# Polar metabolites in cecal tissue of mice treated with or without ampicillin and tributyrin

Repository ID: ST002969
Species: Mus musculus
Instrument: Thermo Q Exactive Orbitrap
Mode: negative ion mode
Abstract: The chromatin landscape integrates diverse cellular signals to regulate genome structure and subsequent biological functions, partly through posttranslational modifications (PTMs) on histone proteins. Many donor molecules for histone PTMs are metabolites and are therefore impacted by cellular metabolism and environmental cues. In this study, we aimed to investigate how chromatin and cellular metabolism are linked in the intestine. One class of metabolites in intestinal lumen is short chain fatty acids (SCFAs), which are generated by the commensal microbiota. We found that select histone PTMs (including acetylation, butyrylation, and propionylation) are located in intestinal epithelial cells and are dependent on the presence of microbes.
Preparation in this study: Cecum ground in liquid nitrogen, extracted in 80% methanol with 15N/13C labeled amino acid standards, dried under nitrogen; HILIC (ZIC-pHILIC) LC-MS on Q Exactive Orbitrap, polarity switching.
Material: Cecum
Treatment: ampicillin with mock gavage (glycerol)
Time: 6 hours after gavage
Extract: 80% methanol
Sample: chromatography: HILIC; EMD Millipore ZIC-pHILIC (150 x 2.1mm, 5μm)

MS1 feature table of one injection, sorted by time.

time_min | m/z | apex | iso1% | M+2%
15.29 | 304.115 | 1.9e5 | - | -
15.29 | 236.023 | 1.9e5 | - | -
15.29 | 145.051 | 9.7e4 | - | -
15.29 | 334.126 | 9.4e4 | - | -
15.29 | 142.015 | 8.0e4 | - | -
15.29 | 139.004 | 7.0e4 | - | -
15.29 | 392.240 | 4.8e4 | - | -
15.29 | 587.164 | 2.1e5 | 23 | 6
15.29 | 541.122 | 1.6e5 | 23 | -
15.29 | 453.104 | 1.1e5 | 11 | -
15.29 | 496.148 | 8.7e4 | 24 | -
15.29 | 671.230 | 7.2e4 | 19 | -
15.29 | 612.161 | 6.7e4 | - | -
15.29 | 586.167 | 5.1e4 | - | -
15.29 | 507.115 | 4.7e4 | - | -
15.32 | 158.046 | 4.1e5 | 7 | -
15.32 | 147.043 | 3.2e5 | - | -
15.32 | 145.014 | 3.2e5 | - | -
15.32 | 225.008 | 1.6e5 | - | -
15.32 | 247.094 | 7.5e4 | - | -
15.32 | 258.039 | 6.0e4 | - | -
15.32 | 144.067 | 5.9e4 | - | -
15.32 | 214.033 | 5.7e4 | - | -
15.32 | 338.073 | 5.6e4 | - | -
15.32 | 219.051 | 5.4e4 | - | -
15.32 | 243.018 | 4.9e4 | - | -
15.32 | 276.072 | 4.5e4 | - | -
15.32 | 508.112 | 1.9e5 | 19 | -
15.32 | 462.070 | 1.8e5 | 24 | 5
15.32 | 604.175 | 9.5e4 | - | -
15.32 | 461.074 | 5.6e4 | - | -
15.35 | 315.081 | 1.6e5 | 19 | -
15.35 | 170.046 | 1.0e5 | - | -
15.35 | 72.993 | 7.2e4 | - | -
15.35 | 331.055 | 6.1e4 | - | -
15.35 | 232.083 | 5.2e4 | - | -
15.35 | 99.045 | 4.6e4 | - | -
15.35 | 509.040 | 1.4e5 | 26 | -
15.38 | 73.003 | 2.4e5 | - | -
15.38 | 146.104 | 1.2e5 | - | -
15.38 | 246.008 | 1.1e5 | - | -
15.38 | 194.997 | 7.8e4 | - | -
15.38 | 203.067 | 6.1e4 | - | -
15.38 | 334.095 | 4.9e4 | - | -
15.38 | 100.041 | 4.8e4 | - | -
15.38 | 210.034 | 4.6e4 | - | -
15.38 | 151.056 | 4.6e4 | - | -
15.39 | 450.107 | 1.2e5 | - | -
15.41 | 379.069 | 3.8e5 | 14 | -
15.41 | 383.100 | 2.1e5 | 14 | -
15.41 | 59.014 | 2.1e5 | - | -
15.41 | 83.014 | 1.9e5 | - | -
15.41 | 105.019 | 1.5e5 | - | -
15.41 | 60.009 | 1.2e5 | - | -
15.41 | 378.073 | 1.0e5 | - | -
15.41 | 272.054 | 1.0e5 | - | -
15.41 | 256.086 | 8.8e4 | - | -
15.41 | 185.057 | 8.1e4 | - | -
15.41 | 213.017 | 7.3e4 | - | -
15.41 | 185.007 | 6.7e4 | - | -
15.41 | 413.081 | 5.8e4 | - | -
15.41 | 260.089 | 5.8e4 | - | -
15.41 | 294.993 | 5.3e4 | - | -
15.42 | 555.155 | 2.9e5 | 24 | 11
15.42 | 554.158 | 1.7e5 | - | -
15.42 | 833.282 | 1.2e5 | 36 | -
15.42 | 546.116 | 1.1e5 | - | -
15.42 | 559.133 | 8.6e4 | 24 | -
15.42 | 471.079 | 7.7e4 | 23 | -
15.44 | 367.105 | 4.6e5 | 11 | -
15.44 | 204.051 | 2.8e5 | - | -
15.44 | 359.062 | 2.7e5 | 16 | -
15.44 | 397.079 | 2.3e5 | - | -
15.44 | 303.018 | 1.7e5 | 14 | -
15.44 | 425.111 | 1.7e5 | 19 | -
15.44 | 366.109 | 1.3e5 | - | -
15.44 | 245.034 | 9.8e4 | - | -
15.44 | 395.100 | 9.7e4 | - | -
15.44 | 283.030 | 9.7e4 | - | -
15.44 | 382.102 | 7.3e4 | - | -
15.44 | 396.083 | 7.2e4 | - | -
15.44 | 321.073 | 6.2e4 | - | -
15.44 | 130.999 | 5.4e4 | - | -
15.44 | 205.072 | 4.7e4 | - | -
15.44 | 170.997 | 4.7e4 | - | -
15.44 | 193.024 | 4.6e4 | - | -
15.45 | 547.112 | 3.3e5 | 22 | -
15.45 | 672.198 | 1.7e5 | 28 | -
15.45 | 624.146 | 9.6e4 | 26 | -
15.45 | 455.121 | 8.7e4 | 16 | 8
15.45 | 463.036 | 7.2e4 | 24 | -
15.45 | 688.172 | 6.9e4 | 25 | -
15.47 | 57.034 | 4.3e5 | - | -
15.47 | 205.052 | 1.5e5 | - | -
15.47 | 241.047 | 1.2e5 | - | -
15.47 | 196.000 | 5.7e4 | - | -
15.47 | 92.026 | 5.2e4 | - | -
15.47 | 132.057 | 5.0e4 | - | -
15.48 | 766.227 | 3.2e5 | 33 | -
15.48 | 605.175 | 1.8e5 | 25 | 6
